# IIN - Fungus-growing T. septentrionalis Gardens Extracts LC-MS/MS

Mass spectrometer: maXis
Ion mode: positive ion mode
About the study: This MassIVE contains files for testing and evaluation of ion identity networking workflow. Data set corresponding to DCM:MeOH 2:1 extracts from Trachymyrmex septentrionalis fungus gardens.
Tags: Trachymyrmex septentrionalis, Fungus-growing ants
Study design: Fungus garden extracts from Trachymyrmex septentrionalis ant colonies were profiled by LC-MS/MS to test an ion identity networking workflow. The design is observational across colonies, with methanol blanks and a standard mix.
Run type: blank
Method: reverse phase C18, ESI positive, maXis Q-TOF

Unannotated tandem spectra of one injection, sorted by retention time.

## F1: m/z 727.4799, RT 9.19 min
• Ion at 95.077, int. 24
• Ion at 95.116, int. 16
• Ion at 107.086, int. 20
• Ion at 123.115, int. 16
• Ion at 164.009, int. 34
• Ion at 177.001, int. 20
• Ion at 195.003, int. 100
• Ion at 253.271, int. 20
• Ion at 283.142, int. 20
• Ion at 297.270, int. 15
• Ion at 299.257, int. 15
• Ion at 319.228, int. 15
• Ion at 321.231, int. 16
• Ion at 321.279, int. 20
• Ion at 366.384, int. 16
• Ion at 475.262, int. 23
• Ion at 538.551, int. 15
• Ion at 551.505, int. 20
• Ion at 564.507, int. 17
• Ion at 573.535, int. 17
• Ion at 585.527, int. 15
• Ion at 589.470, int. 23
• Ion at 589.553, int. 30
• Ion at 589.588, int. 29
• Ion at 590.488, int. 17
• Ion at 599.428, int. 15
• Ion at 683.482, int. 21
• Ion at 725.397, int. 15

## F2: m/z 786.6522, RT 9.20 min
• Ion at 98.995, int. 11
• Ion at 149.138, int. 8
• Ion at 184.077, int. 100
• Ion at 185.067, int. 9
• Ion at 185.093, int. 8
• Ion at 191.086, int. 8
• Ion at 229.086, int. 10
• Ion at 239.106, int. 7
• Ion at 243.923, int. 9
• Ion at 246.042, int. 11
• Ion at 259.227, int. 9
• Ion at 260.912, int. 18
• Ion at 317.202, int. 11
• Ion at 333.654, int. 6
• Ion at 407.324, int. 8
• Ion at 452.091, int. 12
• Ion at 516.258, int. 7
• Ion at 517.268, int. 9
• Ion at 523.480, int. 8
• Ion at 544.113, int. 8
• Ion at 575.533, int. 10
• Ion at 620.258, int. 8
• Ion at 626.466, int. 7
• Ion at 664.596, int. 7
• Ion at 741.591, int. 7
• Ion at 773.743, int. 8
• Ion at 782.769, int. 8
• Ion at 783.427, int. 7

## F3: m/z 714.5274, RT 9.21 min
• Ion at 95.098, int. 6
• Ion at 120.970, int. 7
• Ion at 123.123, int. 6
• Ion at 137.136, int. 6
• Ion at 164.018, int. 11
• Ion at 195.011, int. 100
• Ion at 207.224, int. 6
• Ion at 244.121, int. 6
• Ion at 367.073, int. 5
• Ion at 401.271, int. 5
• Ion at 453.201, int. 8
• Ion at 462.288, int. 5
• Ion at 475.252, int. 5
• Ion at 523.476, int. 17
• Ion at 523.544, int. 10
• Ion at 524.460, int. 14
• Ion at 524.529, int. 12
• Ion at 537.488, int. 7
• Ion at 537.514, int. 10
• Ion at 538.524, int. 14
• Ion at 545.500, int. 7
• Ion at 551.430, int. 6
• Ion at 551.528, int. 14
• Ion at 573.500, int. 8
• Ion at 574.533, int. 5
• Ion at 575.498, int. 6
• Ion at 577.465, int. 7
• Ion at 577.524, int. 5

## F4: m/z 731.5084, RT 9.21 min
• Ion at 115.035, int. 4
• Ion at 165.168, int. 4
• Ion at 167.155, int. 4
• Ion at 168.063, int. 4
• Ion at 177.172, int. 4
• Ion at 179.184, int. 4
• Ion at 184.071, int. 4
• Ion at 195.006, int. 100
• Ion at 196.012, int. 5
• Ion at 221.235, int. 4
• Ion at 265.266, int. 6
• Ion at 284.825, int. 5
• Ion at 294.310, int. 4
• Ion at 298.189, int. 4
• Ion at 311.073, int. 4
• Ion at 317.273, int. 4
• Ion at 339.327, int. 4
• Ion at 535.509, int. 4
• Ion at 537.496, int. 20
• Ion at 538.497, int. 10
• Ion at 540.982, int. 4
• Ion at 565.542, int. 4
• Ion at 589.541, int. 22
• Ion at 590.540, int. 21
• Ion at 592.577, int. 6
• Ion at 728.014, int. 4
• Ion at 729.526, int. 9
• Ion at 731.500, int. 7

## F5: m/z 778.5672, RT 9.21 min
• Ion at 117.103, int. 14
• Ion at 147.069, int. 12
• Ion at 170.975, int. 13
• Ion at 184.066, int. 13
• Ion at 224.078, int. 18
• Ion at 227.067, int. 15
• Ion at 327.033, int. 18
• Ion at 357.094, int. 21
• Ion at 433.338, int. 17
• Ion at 439.389, int. 15
• Ion at 453.253, int. 27
• Ion at 454.238, int. 15
• Ion at 467.243, int. 18
• Ion at 467.259, int. 21
• Ion at 523.497, int. 14
• Ion at 579.395, int. 16
• Ion at 593.381, int. 38
• Ion at 593.419, int. 28
• Ion at 594.379, int. 27
• Ion at 594.405, int. 34
• Ion at 595.394, int. 23
• Ion at 668.462, int. 13
• Ion at 695.631, int. 13
• Ion at 719.524, int. 100
• Ion at 720.530, int. 32
• Ion at 720.587, int. 38
• Ion at 721.534, int. 21
• Ion at 741.503, int. 16

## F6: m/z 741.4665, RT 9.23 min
• Ion at 131.063, int. 38
• Ion at 149.021, int. 48
• Ion at 149.054, int. 38
• Ion at 164.028, int. 42
• Ion at 167.082, int. 41
• Ion at 173.160, int. 40
• Ion at 177.191, int. 43
• Ion at 194.996, int. 74
• Ion at 195.025, int. 44
• Ion at 195.061, int. 38
• Ion at 195.083, int. 43
• Ion at 198.943, int. 100
• Ion at 198.963, int. 65
• Ion at 208.025, int. 46
• Ion at 219.034, int. 45
• Ion at 221.129, int. 47
• Ion at 281.019, int. 39
• Ion at 281.048, int. 48
• Ion at 343.188, int. 39
• Ion at 475.207, int. 39
• Ion at 476.230, int. 39
• Ion at 523.475, int. 58
• Ion at 524.464, int. 60
• Ion at 599.535, int. 39
• Ion at 603.506, int. 50
• Ion at 603.553, int. 58
• Ion at 739.259, int. 52
• Ion at 739.445, int. 74

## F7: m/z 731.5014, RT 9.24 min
• Ion at 95.102, int. 16
• Ion at 123.124, int. 14
• Ion at 126.053, int. 16
• Ion at 149.133, int. 15
• Ion at 176.996, int. 14
• Ion at 184.061, int. 21
• Ion at 194.959, int. 36
• Ion at 194.997, int. 100
• Ion at 195.048, int. 48
• Ion at 339.302, int. 16
• Ion at 418.864, int. 16
• Ion at 537.445, int. 23
• Ion at 537.631, int. 24
• Ion at 538.434, int. 17
• Ion at 539.502, int. 15
• Ion at 551.421, int. 20
• Ion at 560.383, int. 15
• Ion at 589.418, int. 18
• Ion at 589.466, int. 46
• Ion at 589.553, int. 16
• Ion at 589.584, int. 20
• Ion at 589.719, int. 15
• Ion at 590.450, int. 15
• Ion at 591.565, int. 24
• Ion at 591.624, int. 16
• Ion at 672.469, int. 15
• Ion at 727.413, int. 20
• Ion at 729.396, int. 32

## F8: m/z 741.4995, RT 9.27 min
• Ion at 95.094, int. 12
• Ion at 125.131, int. 9
• Ion at 167.050, int. 11
• Ion at 195.013, int. 29
• Ion at 198.966, int. 17
• Ion at 198.989, int. 11
• Ion at 246.833, int. 9
• Ion at 281.039, int. 11
• Ion at 287.177, int. 10
• Ion at 298.866, int. 9
• Ion at 299.067, int. 19
• Ion at 299.202, int. 13
• Ion at 300.055, int. 18
• Ion at 341.035, int. 9
• Ion at 353.273, int. 9
• Ion at 404.175, int. 10
• Ion at 419.223, int. 10
• Ion at 476.523, int. 9
• Ion at 523.469, int. 34
• Ion at 527.481, int. 8
• Ion at 551.503, int. 19
• Ion at 552.476, int. 11
• Ion at 603.526, int. 10
• Ion at 603.580, int. 12
• Ion at 659.378, int. 9
• Ion at 738.531, int. 12
• Ion at 739.465, int. 24
• Ion at 741.504, int. 100

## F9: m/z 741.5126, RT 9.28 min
• Ion at 147.072, int. 19
• Ion at 149.050, int. 12
• Ion at 164.047, int. 12
• Ion at 195.009, int. 54
• Ion at 198.965, int. 20
• Ion at 198.978, int. 20
• Ion at 261.280, int. 11
• Ion at 299.043, int. 17
• Ion at 328.975, int. 12
• Ion at 341.015, int. 24
• Ion at 344.969, int. 11
• Ion at 424.211, int. 12
• Ion at 459.259, int. 12
• Ion at 463.180, int. 14
• Ion at 523.435, int. 18
• Ion at 523.496, int. 22
• Ion at 524.499, int. 22
• Ion at 551.485, int. 17
• Ion at 551.550, int. 15
• Ion at 603.534, int. 22
• Ion at 603.588, int. 13
• Ion at 618.997, int. 12
• Ion at 733.165, int. 11
• Ion at 739.439, int. 14
• Ion at 739.477, int. 22
• Ion at 739.520, int. 12
• Ion at 739.594, int. 14
• Ion at 741.507, int. 100

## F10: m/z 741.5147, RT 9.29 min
• Ion at 97.111, int. 28
• Ion at 115.084, int. 28
• Ion at 148.066, int. 21
• Ion at 149.066, int. 23
• Ion at 173.077, int. 22
• Ion at 194.987, int. 100
• Ion at 195.019, int. 30
• Ion at 198.960, int. 32
• Ion at 198.986, int. 29
• Ion at 221.091, int. 28
• Ion at 280.987, int. 21
• Ion at 281.054, int. 20
• Ion at 283.215, int. 30
• Ion at 324.978, int. 29
• Ion at 343.211, int. 24
• Ion at 401.228, int. 21
• Ion at 419.198, int. 21
• Ion at 447.025, int. 20
• Ion at 523.476, int. 59
• Ion at 524.543, int. 21
• Ion at 551.471, int. 25
• Ion at 551.556, int. 24
• Ion at 603.507, int. 35
• Ion at 604.560, int. 28
• Ion at 613.008, int. 26
• Ion at 613.135, int. 23
• Ion at 739.391, int. 43
• Ion at 739.469, int. 28

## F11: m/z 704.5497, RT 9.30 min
• Ion at 95.087, int. 38
• Ion at 101.102, int. 14
• Ion at 123.106, int. 14
• Ion at 137.125, int. 17
• Ion at 164.021, int. 14
• Ion at 195.010, int. 55
• Ion at 267.271, int. 13
• Ion at 294.312, int. 12
• Ion at 295.115, int. 13
• Ion at 299.270, int. 25
• Ion at 301.149, int. 11
• Ion at 310.216, int. 11
• Ion at 453.227, int. 35
• Ion at 453.664, int. 13
• Ion at 551.475, int. 48
• Ion at 551.525, int. 100
• Ion at 552.515, int. 26
• Ion at 560.502, int. 12
• Ion at 561.516, int. 12
• Ion at 563.508, int. 72
• Ion at 564.473, int. 15
• Ion at 564.506, int. 32
• Ion at 565.524, int. 19
• Ion at 579.361, int. 42
• Ion at 580.382, int. 20
• Ion at 604.522, int. 13
• Ion at 613.755, int. 12
• Ion at 702.648, int. 12

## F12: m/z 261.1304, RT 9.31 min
• Ion at 107.087, int. 11
• Ion at 163.130, int. 10
• Ion at 165.116, int. 11
• Ion at 167.066, int. 12
• Ion at 178.962, int. 3
• Ion at 184.089, int. 8
• Ion at 186.081, int. 10
• Ion at 203.060, int. 9
• Ion at 261.133, int. 100
